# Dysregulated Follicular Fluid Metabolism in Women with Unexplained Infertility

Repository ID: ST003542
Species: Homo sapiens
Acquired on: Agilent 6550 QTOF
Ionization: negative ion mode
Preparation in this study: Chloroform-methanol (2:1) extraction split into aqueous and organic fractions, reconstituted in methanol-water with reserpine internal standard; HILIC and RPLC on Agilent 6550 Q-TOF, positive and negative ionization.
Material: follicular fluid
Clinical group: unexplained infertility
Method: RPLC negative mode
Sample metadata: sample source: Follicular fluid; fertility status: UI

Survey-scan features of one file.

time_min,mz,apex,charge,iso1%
18.02,126.900,6.1e2,-,-
18.02,188.977,5.2e2,-,-
18.02,230.839,5.1e2,-,-
18.02,278.877,3.1e2,-,-
18.04,202.992,4.6e2,-,-
18.04,137.018,3.3e2,-,-
18.06,210.945,8.0e2,-,-
18.06,252.986,5.6e2,-,-
18.06,111.005,3.4e2,-,-
18.07,315.826,5.2e2,-,-
18.07,310.912,4.8e2,-,-
18.07,253.817,3.9e2,-,-
18.07,208.999,3.4e2,-,-
18.11,222.841,7.8e2,-,-
18.11,146.985,4.2e2,-,-
18.11,181.889,3.2e2,-,-
18.12,258.916,6.8e2,-,-
18.12,170.987,5.7e2,-,-
18.14,281.243,6.0e2,-,-
18.14,234.997,3.2e2,-,-
18.16,202.823,5.6e2,-,-
18.16,260.920,4.6e2,-,-
18.17,212.888,7.3e2,-,-
18.17,172.876,6.7e2,-,-
18.17,266.791,5.6e2,-,-
18.17,150.944,4.6e2,-,-
18.17,137.020,3.1e2,-,-
18.19,234.854,5.2e2,-,-
18.19,162.994,4.8e2,-,-
18.19,210.839,3.7e2,-,-
18.19,173.838,3.5e2,-,-
18.21,210.942,6.6e2,-,-
18.21,128.993,4.6e2,-,-
18.21,126.878,4.5e2,-,-
18.21,284.994,3.6e2,-,-
18.21,146.022,3.1e2,-,-
18.22,170.879,1.7e3,-,-
18.22,188.994,4.4e2,-,-
18.24,140.954,5.3e2,-,-
18.24,279.850,4.9e2,-,-
18.24,198.995,3.8e2,-,-
18.24,182.985,3.5e2,-,-
18.26,229.869,4.6e2,-,-
18.26,272.857,3.8e2,-,-
18.26,155.901,3.2e2,-,-
18.26,299.821,3.0e2,-,-
18.30,265.846,5.6e2,-,-
18.30,226.990,3.7e2,-,-
18.30,224.991,3.4e2,-,-
18.33,232.925,9.9e2,-,-
18.33,312.906,6.2e2,-,-
18.33,151.915,3.8e2,-,-
18.35,298.902,4.8e2,-,-
18.35,264.982,2.6e2,-,-
18.36,150.856,1.3e3,-,-
18.36,158.918,8.2e2,-,-
18.36,171.015,5.2e2,-,-
18.36,121.026,5.2e2,-,-
18.36,180.855,3.8e2,-,-
18.36,178.836,3.7e2,-,-
18.38,176.910,8.9e2,-,-
18.38,202.825,5.3e2,-,-
18.40,230.839,6.5e2,-,-
18.40,212.885,6.3e2,-,-
18.40,194.984,5.7e2,-,-
18.40,315.828,5.1e2,-,-
18.40,103.916,4.3e2,-,-
18.41,190.886,6.0e2,-,-
18.41,144.988,3.6e2,-,-
18.43,204.951,6.5e2,-,-
18.45,279.228,5.0e2,-,-
18.45,128.992,4.0e2,-,-
18.46,110.905,1.1e3,-,-
18.46,204.954,6.1e2,-,-
18.46,206.863,4.8e2,-,-
18.46,124.888,3.8e2,-,-
18.46,284.989,3.7e2,-,-
18.46,276.881,3.7e2,-,-
18.46,320.737,3.6e2,-,-
18.48,159.842,8.2e2,-,-
18.48,224.991,5.2e2,-,-
18.48,136.859,4.2e2,-,-
18.48,310.908,4.1e2,-,-
18.51,250.891,5.4e2,-,-
18.51,288.872,4.0e2,-,-
18.51,130.965,4.0e2,-,-
18.53,265.843,6.7e2,-,-
18.53,155.906,4.0e2,-,-
18.53,210.838,3.3e2,-,-
18.55,270.794,5.8e2,-,-
18.55,146.983,4.9e2,-,-
18.56,332.910,8.0e2,-,-
18.56,176.956,4.0e2,-,-
18.58,258.918,7.8e2,-,-
18.58,168.986,5.3e2,-,-
18.60,137.020,6.3e2,-,-
18.60,152.854,3.5e2,-,-
18.61,138.917,1.1e3,-,-
18.61,186.867,7.8e2,-,-
18.61,112.919,4.8e2,-,-
